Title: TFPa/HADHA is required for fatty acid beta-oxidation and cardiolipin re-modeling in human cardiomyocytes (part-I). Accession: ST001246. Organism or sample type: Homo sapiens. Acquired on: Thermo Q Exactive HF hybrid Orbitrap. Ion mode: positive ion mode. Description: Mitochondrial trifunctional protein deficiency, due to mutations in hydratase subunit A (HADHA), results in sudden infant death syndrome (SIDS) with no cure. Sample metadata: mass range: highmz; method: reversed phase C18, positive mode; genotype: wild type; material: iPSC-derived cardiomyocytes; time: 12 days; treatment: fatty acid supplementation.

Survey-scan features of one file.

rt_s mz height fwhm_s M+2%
411 1566.2127 3.8e4 3 14
412 1608.1725 6.0e4 3 -
412 1630.1522 5.3e4 3 -
414 1290.1403 8.1e4 4 14
415 1289.1349 8.8e4 3 -
415 1316.2220 4.5e4 1 -
416 1314.2085 1.3e5 3 -
416 1288.1921 4.6e4 3 -
422 1218.7485 3.9e4 4 -
422 1216.7486 6.8e4 4 -
423 1217.7495 4.7e4 4 -
424 1211.1845 1.5e5 4 -
424 1220.3494 1.4e5 4 -
424 1224.3472 8.8e4 4 -
424 1262.1355 6.5e4 4 -
425 1223.3483 1.3e5 3 -
425 1263.1401 5.7e4 4 15
433 1275.5191 7.6e4 3 -
433 1654.3940 8.4e4 2 -
433 1274.0162 6.1e4 3 -
433 1317.0064 4.1e4 3 -
433 1245.0363 7.6e4 3 -
433 1276.0197 4.4e4 3 -
434 1274.5177 9.9e4 3 -
434 1302.9960 4.6e4 3 -
434 1630.4083 3.9e4 2 59
434 1288.0266 3.8e4 3 -
434 1652.3870 1.5e5 2 -
434 1511.2619 3.5e4 2 -
434 1316.5055 3.5e4 3 48
443 1216.0706 6.6e4 3 38
444 1242.0859 5.6e4 3 39
446 1268.0980 5.2e4 3 42
447 1293.1664 1.9e5 2 45
448 1482.3065 5.8e4 3 -
448 1297.2577 5.5e4 3 -
448 1267.1497 3.7e4 2 39
449 1483.3093 6.0e4 3 18
451 1266.2061 2.0e5 3 37
451 1295.3693 1.6e5 3 81
451 1294.3659 1.3e5 3 -
451 1302.2447 6.5e4 2 40
452 1276.2288 7.0e4 3 41
477 1368.3890 7.4e4 4 -
488 1322.2695 3.4e5 4 43
499 1443.4085 7.6e4 3 93
499 1442.4076 5.3e4 3 -
521 1516.4261 3.9e4 3 -
521 1517.4272 5.9e4 3 102
526 1443.9233 4.7e4 6 -
526 1441.9141 9.6e4 4 -
527 1463.8997 8.7e4 6 -
527 1442.9176 7.8e4 6 -
527 1566.9505 3.6e4 3 -
527 1565.9406 4.2e4 5 -
528 1494.0170 2.3e5 3 -
528 1515.4218 2.2e5 4 -
528 1419.9313 2.1e5 8 39
528 1597.8868 1.8e5 5 83
528 1606.8306 1.0e5 4 -
528 1544.4000 9.1e4 5 -
528 1529.9400 8.9e4 4 -
528 1416.9826 8.4e4 8 -
528 1657.8514 8.4e4 5 -
528 1655.8433 8.1e4 4 -
528 1464.9941 7.2e4 9 -
528 1465.9048 5.9e4 6 -
528 1573.3774 5.7e4 4 -
528 1675.8171 5.5e4 4 -
528 1523.9854 5.5e4 5 -
528 1624.9133 5.2e4 4 52
528 1486.9034 4.7e4 2 -
528 1714.8037 4.6e4 4 -
528 1466.4152 4.3e4 4 -
528 1487.4060 4.0e4 4 -
528 1774.7606 3.9e4 4 -
528 1670.8149 3.8e4 4 -
528 1651.8185 3.5e4 4 -
528 1382.3986 3.5e4 3 -
528 1400.9603 3.5e4 5 -
528 1540.4310 8.6e4 4 -
528 1512.4120 5.0e4 4 -
528 1667.7795 4.4e4 3 -
528 1673.8220 3.8e4 4 -
528 1536.9119 3.5e4 5 -
529 1599.3863 3.9e4 4 -
529 1468.4274 1.3e5 4 -
529 1483.8924 8.0e4 3 -
529 1466.9109 4.0e4 4 -
529 1771.7599 3.7e4 4 106
529 1547.8682 2.5e5 4 90
529 1490.4154 1.4e5 5 -
529 1607.8220 1.1e5 4 80
529 1605.8240 9.9e4 3 -
529 1478.9159 8.9e4 4 -
529 1520.3862 7.0e4 3 -
529 1665.7758 6.6e4 4 -
529 1572.8803 5.8e4 5 -
529 1713.8009 5.2e4 5 -
529 1477.4081 4.6e4 4 -
